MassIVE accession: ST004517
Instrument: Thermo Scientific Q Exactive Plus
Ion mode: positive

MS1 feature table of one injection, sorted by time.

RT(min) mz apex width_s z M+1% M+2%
0.85 274.0918 5.1e6 3 - - -
0.85 385.1601 5.1e6 2 - - -
0.85 289.1390 5.0e6 3 - - -
0.85 176.0552 4.8e6 3 - - -
0.85 116.0528 4.6e6 2 - - -
0.85 294.1179 4.4e6 2 - - -
0.85 128.0705 4.3e6 3 - - -
0.86 86.0965 6.4e7 2 - - -
0.86 233.1130 4.3e6 5 - - -
0.87 296.2141 1.5e7 5 2 36 -
0.91 132.1017 6.3e8 5 1 0 -
0.91 86.0965 1.9e8 5 1 5 -
0.91 133.1051 4.2e7 5 1 2 -
0.92 124.0392 1.2e7 8 - - -
0.92 217.1546 4.3e6 7 1 12 -
0.99 166.0862 3.0e7 6 1 9 -
0.99 120.0807 1.5e7 6 1 8 -
1.27 162.0583 2.8e8 2 1 6 4
1.27 118.0861 2.8e8 3 1 5 -
1.27 124.0392 1.4e8 3 1 7 -
1.27 133.0317 8.9e7 3 1 5 4
1.27 137.0457 8.4e7 3 1 5 -
1.27 153.0407 5.8e7 3 1 5 -
1.27 204.0867 5.2e7 3 1 7 -
1.27 141.0657 4.2e7 3 1 6 -
1.27 84.0809 3.6e7 3 1 5 -
1.27 139.0501 3.1e7 3 1 5 -
1.27 229.1547 2.4e7 3 1 13 -
1.27 113.0345 2.3e7 3 1 4 -
1.27 187.1076 2.1e7 3 1 10 -
1.27 217.1184 2.1e7 2 1 11 -
1.27 104.0528 2.1e7 3 1 5 4
1.27 151.0617 2.0e7 3 1 5 5
1.27 152.0566 2.0e7 3 1 5 -
1.27 131.0896 1.9e7 3 1 5 -
1.27 145.1335 1.7e7 3 1 7 -
1.27 230.1863 1.6e7 2 1 12 -
1.27 152.0541 1.3e7 3 1 8 4
1.27 231.0976 1.2e7 3 1 9 -
1.27 176.0554 1.2e7 3 1 7 -
1.27 123.0552 1.2e7 3 1 6 -
1.27 116.0528 1.1e7 2 1 3 -
1.27 212.1393 8.8e6 2 1 13 -
1.27 116.0705 8.4e6 3 1 6 11
1.27 245.1132 7.6e6 4 1 10 -
1.27 227.1026 7.0e6 4 1 10 -
1.27 160.1333 6.9e6 3 - - -
1.27 245.1496 6.3e6 2 1 13 -
1.27 333.1655 6.3e6 2 - - -
1.27 203.1390 6.0e6 4 1 7 -
1.27 353.1374 5.8e6 2 - - -
1.27 186.1124 5.8e6 3 1 7 38
1.27 186.0873 5.7e6 3 - - -
1.27 224.1281 5.5e6 2 1 11 -
1.27 186.0761 5.3e6 3 - - -
1.27 203.1025 5.2e6 3 - - -
1.27 173.0920 5.1e6 3 - - -
1.27 102.0549 4.9e6 3 - - -
1.27 248.1129 4.8e6 3 - - -
1.27 189.1233 4.8e6 3 - - -
1.27 274.0920 4.7e6 4 1 11 -
1.27 230.1135 4.6e6 2 - - -
1.27 244.1292 4.2e6 2 - - -
1.29 215.1391 2.6e7 4 1 10 -
1.31 130.0499 5.9e6 6 1 4 -
1.33 190.0709 6.8e6 4 1 8 -
1.36 182.0811 2.3e8 5 1 10 -
1.36 165.0546 4.2e7 5 1 9 -
1.36 136.0756 3.7e7 5 1 8 -
1.36 123.0440 1.4e7 5 1 6 -
1.36 119.0491 7.3e6 5 1 8 -
1.36 147.0440 6.8e6 5 1 9 -
1.38 86.0965 4.4e6 2 - - -
1.40 159.1493 5.9e6 5 1 7 -
1.42 120.0807 6.3e6 10 - - -
1.44 86.0965 1.3e8 3 1 0 -
1.47 294.1182 5.1e6 5 1 13 -
1.48 86.0965 1.9e8 4 1 0 -
1.48 87.0998 1.1e7 5 1 2 -
1.51 175.1077 5.6e6 5 1 8 -
1.52 166.0863 1.5e7 26 1 9 -
1.52 120.0808 7.7e6 16 - - -
1.52 219.1340 5.3e6 5 1 10 -
1.53 86.0603 7.2e6 5 1 5 -
1.58 86.0965 1.2e8 4 - - -
1.62 132.1018 6.3e8 7 1 0 -
1.62 86.0965 1.4e8 4 1 0 -
1.62 133.1051 4.2e7 7 1 2 -
1.62 152.0567 8.3e6 4 1 6 -
1.66 127.0502 6.1e6 6 1 5 -
1.71 137.0458 1.6e7 10 1 5 -
1.82 151.0966 5.1e6 8 1 6 -
1.84 88.0758 9.8e6 4 - - -
1.89 88.0758 2.5e7 4 - - -
1.89 153.0408 5.1e6 6 1 6 -
1.97 114.0914 4.3e6 13 - - -
2.04 88.0758 6.0e7 5 - - -
2.06 88.0757 5.8e7 4 1 5 -
2.08 100.0757 4.6e6 7 - - -
2.15 100.0757 7.8e6 7 - - -
2.24 100.0757 1.8e7 5 - - -
2.24 88.0758 5.5e6 3 - - -
2.24 114.0914 4.8e6 9 - - -
2.35 101.0790 6.7e6 3 - - -
2.40 100.0756 1.7e8 6 - - -
2.44 101.0790 1.0e7 6 - - -
2.49 279.1009 5.0e6 8 1 10 4
2.50 100.0756 2.1e8 6 - - -
2.51 120.0807 4.9e7 7 - - -
2.58 100.0756 3.5e8 8 1 6 -
2.61 199.1440 8.4e6 10 1 12 -
2.64 100.0756 3.3e8 5 1 6 -
2.70 166.0862 2.9e8 10 1 10 -
2.70 120.0807 1.5e8 10 1 9 -
2.70 103.0542 1.0e7 10 1 8 -
2.78 100.0757 3.5e7 8 - - -
2.78 114.0914 6.9e6 33 - - -
2.89 114.0915 6.9e6 7 - - -
3.03 114.0914 8.1e6 11 - - -
3.14 114.0914 8.2e6 4 - - -
3.29 114.0914 8.9e6 8 - - -
3.30 100.0757 6.2e6 10 - - -
3.36 247.1290 5.2e6 9 1 10 1
3.40 240.1807 8.0e6 12 1 10 1
3.41 195.1228 1.5e7 11 1 8 1
3.44 220.1181 2.0e7 10 1 10 1
3.48 114.0914 1.1e7 5 - - -
3.63 114.0914 1.2e7 6 - - -
3.87 114.0914 1.7e7 15 - - -
3.95 279.1342 4.3e6 7 1 14 1
3.96 114.0914 1.9e7 5 - - -
4.03 114.0914 2.0e7 4 - - -
4.15 114.0914 2.3e7 7 - - -
4.24 114.0914 2.5e7 8 1 0 -
4.33 114.0914 2.5e7 3 - - -
4.38 114.0913 2.6e7 8 - - -
4.41 231.1705 8.2e6 5 1 11 -
4.41 127.0754 6.0e6 5 1 7 -
4.48 239.1489 5.3e7 4 1 11 1
4.48 256.1754 2.0e7 4 1 11 1
4.48 284.2067 1.8e7 5 1 13 2
4.48 261.1445 4.4e6 4 1 12 -
4.54 205.0971 1.3e8 5 1 12 -
4.54 188.0705 8.8e7 5 1 11 -
4.54 409.1867 5.5e6 4 1 25 4
4.56 253.1282 7.1e6 4 1 11 -
4.56 270.1547 6.8e6 4 1 10 1
4.56 298.1861 4.4e6 5 1 12 2
4.57 229.1548 3.5e7 10 1 12 1
4.57 114.0913 3.2e7 6 1 6 -
4.72 261.1446 4.7e6 4 1 11 -
4.76 296.2145 9.1e6 29 1 7 -
4.84 114.0914 3.8e7 8 - - -
4.99 114.0914 4.5e7 10 - - -
5.04 300.2016 6.0e7 5 1 13 1
5.04 283.1751 3.2e7 4 1 13 2
5.04 328.2329 1.1e7 5 1 15 2
5.11 144.0808 1.3e7 3 1 11 -
5.14 314.1809 1.2e7 4 1 12 2
5.14 342.2123 4.4e6 4 1 14 2
5.22 114.0913 5.4e7 14 1 7 -
5.25 253.1646 4.3e6 6 1 11 1
5.28 114.0913 5.3e7 6 - - -
5.31 407.2386 9.1e6 13 1 20 3
5.38 130.1590 1.3e7 5 1 8 -
5.43 329.1344 4.8e6 4 1 14 2
5.49 344.2277 7.1e7 4 1 16 2
5.49 327.2012 1.8e7 4 1 15 2
5.49 372.2590 6.2e6 4 1 16 3
5.60 358.2071 1.3e7 3 1 15 5
5.60 270.1496 6.0e6 3 1 14 1
5.64 263.1391 5.9e6 31 1 15 1
5.65 296.2144 1.6e8 3 2 34 -
5.65 591.4209 1.7e7 3 1 33 7
5.69 284.1704 5.6e6 5 1 11 2
5.71 231.1129 8.7e6 4 1 13 1
5.72 314.2172 4.5e6 5 1 14 2
5.86 388.2539 7.7e7 3 1 18 3
5.86 371.2275 1.4e7 3 1 16 3
5.86 416.2851 5.6e6 3 1 19 4
5.94 114.0914 2.1e7 5 - - -
5.99 402.2335 1.1e7 4 1 16 3
6.19 432.2803 5.5e7 4 1 20 4
6.19 415.2537 1.1e7 3 1 19 3
6.20 328.1967 6.2e6 5 1 13 2
6.22 302.1501 7.4e6 9 1 17 1
6.24 114.0914 1.8e7 2 - - -
6.29 114.0914 1.8e7 8 - - -
6.32 446.2595 9.6e6 4 1 20 4
6.41 114.0913 1.7e7 19 - - -
6.49 476.3062 5.2e7 4 1 23 4
6.49 459.2797 1.1e7 4 1 21 4
6.62 490.2856 8.6e6 4 1 22 4
6.73 114.0913 1.6e7 21 - - -
6.73 375.2615 4.7e6 3 2 42 -
6.75 520.3324 5.3e7 4 1 25 5
6.75 503.3060 8.3e6 4 1 24 5
6.86 384.2665 1.1e7 3 2 45 -
6.87 534.3115 7.0e6 12 1 24 5
6.99 564.3588 4.3e7 4 1 27 6
6.99 547.3320 7.2e6 4 1 27 6
7.12 578.3380 7.3e6 10 1 26 6
7.21 608.3847 3.7e7 4 1 30 7
7.21 296.1831 7.7e6 4 2 28 -
7.21 304.6963 6.1e6 3 2 29 -
7.21 313.2095 5.3e6 3 2 27 -
7.22 591.3582 5.6e6 4 1 29 6
7.34 622.3639 6.3e6 9 1 27 6
7.42 335.2223 3.0e7 3 2 32 -
7.42 652.4104 2.6e7 3 1 31 7
7.42 326.7092 1.9e7 3 2 31 -
7.42 318.1960 1.3e7 3 2 31 -
7.48 206.0810 4.1e7 5 1 12 -
7.50 666.3897 5.3e6 10 1 31 8
7.52 442.1635 2.1e7 4 1 24 31
7.59 368.2537 6.2e6 9 2 41 -
7.60 357.2356 4.4e7 4 2 34 -
7.60 348.7224 2.7e7 4 2 33 -
7.60 340.2092 1.8e7 4 2 32 -
7.60 696.4367 1.7e7 4 1 35 8
7.60 749.5147 1.2e7 12 1 42 11
7.61 375.2613 1.6e8 9 2 43 -
7.73 364.2253 7.6e6 9 2 34 -
7.79 379.2486 5.5e7 3 2 37 -
7.79 370.7357 2.8e7 4 2 36 -
7.79 362.2224 1.8e7 3 2 37 -
7.79 740.4631 1.1e7 3 1 37 11
7.81 361.2458 2.7e7 3 2 42 -
7.82 368.2537 1.4e8 4 2 40 -
7.82 735.4989 6.4e6 3 1 40 10
7.85 375.2611 2.3e9 4 2 43 -
7.85 749.5142 8.1e7 5 1 44 11
7.91 386.2380 9.1e6 9 2 35 -
7.91 377.7246 4.2e6 8 2 31 -
7.93 611.1963 5.2e6 4 1 27 8
7.95 401.2615 5.6e7 4 2 38 -
7.95 392.7483 3.0e7 4 2 37 -
7.95 384.2350 1.6e7 4 2 40 -
7.95 784.4889 6.7e6 4 1 37 10
7.97 146.0599 1.2e7 4 1 8 -
8.07 408.2512 9.9e6 10 2 40 -
8.07 360.1652 5.7e6 4 1 16 3
8.07 399.7381 4.5e6 9 2 38 -
8.10 423.2746 4.6e7 4 2 41 -
8.10 414.7615 2.8e7 4 2 40 -
8.11 406.2484 1.6e7 4 2 39 -
8.23 430.2646 1.0e7 9 2 42 -
8.23 421.7512 4.4e6 8 2 39 -
8.25 445.2877 4.8e7 4 2 43 -
8.25 436.7747 2.6e7 4 2 42 -
8.25 428.2614 1.4e7 4 2 42 -
8.37 452.2775 8.7e6 9 2 43 -
8.38 443.7644 4.6e6 8 2 42 -
8.40 467.3008 4.6e7 4 2 47 -
8.40 458.7876 2.7e7 4 2 45 -
8.40 450.2745 1.5e7 4 2 45 -
8.40 404.1912 8.8e6 4 1 19 3
8.49 176.0706 2.1e7 4 1 10 -
8.49 130.0651 6.3e6 5 1 7 -
8.50 474.2906 9.1e6 8 2 44 -
8.50 465.7774 4.4e6 7 2 44 -
8.52 489.3138 4.1e7 4 2 49 -
8.52 480.8007 2.2e7 4 2 48 -
8.52 472.2875 1.2e7 4 2 49 -
8.59 183.0780 7.8e7 5 1 7 1
8.59 155.0467 9.3e6 4 1 4 -
8.63 496.3035 9.1e6 8 2 49 -
8.65 511.3268 4.4e7 4 2 49 -
8.65 502.8136 2.2e7 4 2 50 -
8.65 494.3004 1.2e7 4 2 49 -
8.65 448.2174 1.1e7 5 1 21 5
8.66 426.1688 1.4e7 4 1 22 29
8.76 533.3400 3.7e7 3 2 55 -
8.76 524.8268 2.0e7 3 2 53 -
8.76 516.3138 1.1e7 3 2 53 -
8.76 518.3166 8.1e6 8 2 50 -
8.76 319.1653 5.6e6 4 1 17 2
8.78 367.2640 7.7e6 3 2 42 -
8.86 555.3534 3.2e7 4 2 53 -
8.86 546.8399 1.6e7 4 2 54 -
8.86 538.3267 9.6e6 4 2 53 -
8.86 540.3297 7.8e6 7 2 53 -
8.88 492.2436 1.0e7 4 1 26 4
8.97 577.3663 3.1e7 3 2 58 -
8.97 568.8532 1.3e7 3 2 56 -
8.97 560.3400 7.3e6 3 2 57 -
8.98 562.3430 7.6e6 7 2 53 -
9.02 114.0913 1.1e7 13 - - -
9.04 319.1654 5.9e6 4 1 17 -
9.06 536.2698 8.9e6 5 1 26 6
9.08 599.3795 2.5e7 4 2 59 -
9.08 590.8663 9.4e6 4 2 62 -
9.08 584.3562 7.0e6 7 2 54 -
9.08 582.3532 6.0e6 4 2 53 -
9.08 405.5979 5.8e6 4 3 55 -
9.17 621.3923 1.4e7 4 2 62 -
9.17 420.2729 1.2e7 4 3 59 -
9.17 612.8792 6.5e6 4 2 61 -
9.17 606.3692 5.3e6 7 2 59 -
9.17 414.5975 4.9e6 4 3 58 -
9.17 408.9221 4.8e6 4 3 61 -
9.24 114.0913 1.1e7 7 - - -
9.24 580.2961 7.0e6 4 1 29 6
9.25 434.9486 1.7e7 4 3 63 -
9.25 643.4055 1.1e7 4 2 63 -
9.25 423.5975 7.0e6 3 3 66 -
9.25 429.2731 6.8e6 4 3 64 -
9.25 634.8923 5.7e6 3 2 63 -
9.25 417.9221 5.5e6 3 3 60 -
9.27 628.3823 4.6e6 7 2 61 -
9.35 449.6239 2.0e7 4 3 67 -
9.35 665.4185 8.7e6 4 2 67 -
9.35 438.2729 8.4e6 4 3 64 -
9.35 443.9484 8.0e6 4 3 63 -
9.35 432.5975 5.6e6 4 3 64 -
9.40 624.3220 6.8e6 4 1 30 7
9.43 464.2991 2.2e7 3 3 68 -
9.43 452.9482 9.0e6 3 3 66 -
9.43 458.6236 8.8e6 3 3 67 -
9.43 447.2728 6.7e6 3 3 69 -
9.43 687.4314 6.7e6 3 2 71 -
9.45 454.2836 5.3e6 6 3 66 -
9.51 591.3170 1.4e8 4 1 37 8
9.51 478.9746 2.3e7 3 3 77 -
9.51 473.2991 1.1e7 3 3 68 -
9.51 467.6237 1.1e7 3 3 74 -
9.51 461.9482 8.0e6 3 3 66 -
9.51 709.4445 6.2e6 3 2 66 -
9.53 468.9590 5.7e6 6 3 69 -
9.55 668.3480 6.3e6 5 1 33 8
9.59 493.6498 1.9e7 4 3 73 -
9.59 482.2990 8.5e6 3 3 72 -
9.59 487.9744 8.3e6 3 3 71 -
9.59 476.6235 5.9e6 3 3 72 -
9.61 483.6343 5.8e6 6 3 68 -
9.67 508.3250 1.7e7 4 3 76 -
9.67 502.6495 8.1e6 4 3 73 -
9.67 496.9741 8.1e6 4 3 75 -
9.67 491.2987 5.8e6 4 3 75 -
9.68 712.3740 4.9e6 4 1 36 9
9.69 498.3095 5.1e6 6 3 70 -
9.73 523.0005 1.8e7 3 3 81 -
9.73 517.3251 7.8e6 3 3 72 -
9.73 511.6497 7.6e6 3 3 80 -
9.73 505.9743 5.5e6 3 3 76 -
9.76 512.9851 5.5e6 6 3 75 -
9.80 537.6760 1.7e7 3 3 76 -
9.80 526.3251 8.6e6 3 3 78 -
9.80 532.0006 8.2e6 3 3 75 -
9.80 520.6497 5.9e6 3 3 79 -
9.80 756.4006 4.3e6 4 1 39 11
9.83 527.6605 4.6e6 6 3 82 -
9.87 552.3511 1.5e7 3 3 84 -
9.87 541.0003 7.9e6 3 3 83 -
9.87 546.6757 7.6e6 3 3 78 -
9.87 535.3248 5.6e6 3 3 89 -
9.90 542.3358 4.8e6 6 3 78 -
9.94 567.0267 1.5e7 4 3 81 -
9.94 555.6758 7.1e6 4 3 83 -
9.94 561.3513 7.0e6 4 3 84 -
9.94 550.0001 4.9e6 4 3 85 -
9.96 557.0114 4.9e6 6 3 82 -
9.99 581.7023 1.5e7 4 3 87 -
9.99 576.0269 6.5e6 4 3 80 -
9.99 570.3514 6.0e6 4 3 84 -
9.99 564.6761 4.6e6 4 3 94 -
10.00 407.2791 1.0e7 4 1 24 4
10.02 571.6867 4.4e6 6 3 89 -
10.06 596.3774 1.3e7 3 3 88 -
10.06 590.7020 5.6e6 3 3 80 -
10.06 585.0266 5.1e6 3 3 91 -
10.11 611.0528 1.2e7 4 3 93 -
10.11 605.3773 4.9e6 4 3 88 -
10.11 599.7019 4.5e6 4 3 92 -
10.12 453.2566 7.0e6 5 2 44 -
10.14 373.2735 3.8e7 3 1 26 4
10.14 355.2630 1.0e7 3 1 26 4
10.14 391.2839 9.5e6 4 1 26 3
10.15 601.0372 4.4e6 6 3 83 -
10.16 625.7281 7.6e6 4 3 93 -
10.16 473.8047 6.4e6 4 2 50 -
10.16 474.0555 6.1e6 4 - - -
10.23 484.8113 7.9e6 4 2 55 -
10.23 485.0620 7.7e6 4 - - -
10.23 475.2696 7.4e6 4 2 46 -
10.23 640.4036 5.9e6 4 3 85 -
10.28 495.8177 8.2e6 4 2 56 -
10.28 496.0685 7.6e6 4 - - -
10.31 497.2828 7.5e6 4 2 52 -
10.32 506.8245 8.0e6 4 2 55 -
10.32 507.0752 8.0e6 4 - - -
10.38 518.0816 8.7e6 3 1 2 -
10.38 517.8308 8.5e6 3 2 64 -
10.40 519.2955 7.3e6 4 2 51 -
10.43 528.8372 8.5e6 4 2 59 -
10.43 529.0879 8.3e6 4 1 3 -
10.47 540.0944 8.6e6 3 1 3 -
10.47 539.8436 8.5e6 3 2 68 -
10.48 541.3086 6.7e6 4 2 54 -
10.51 551.1011 7.5e6 4 1 3 -
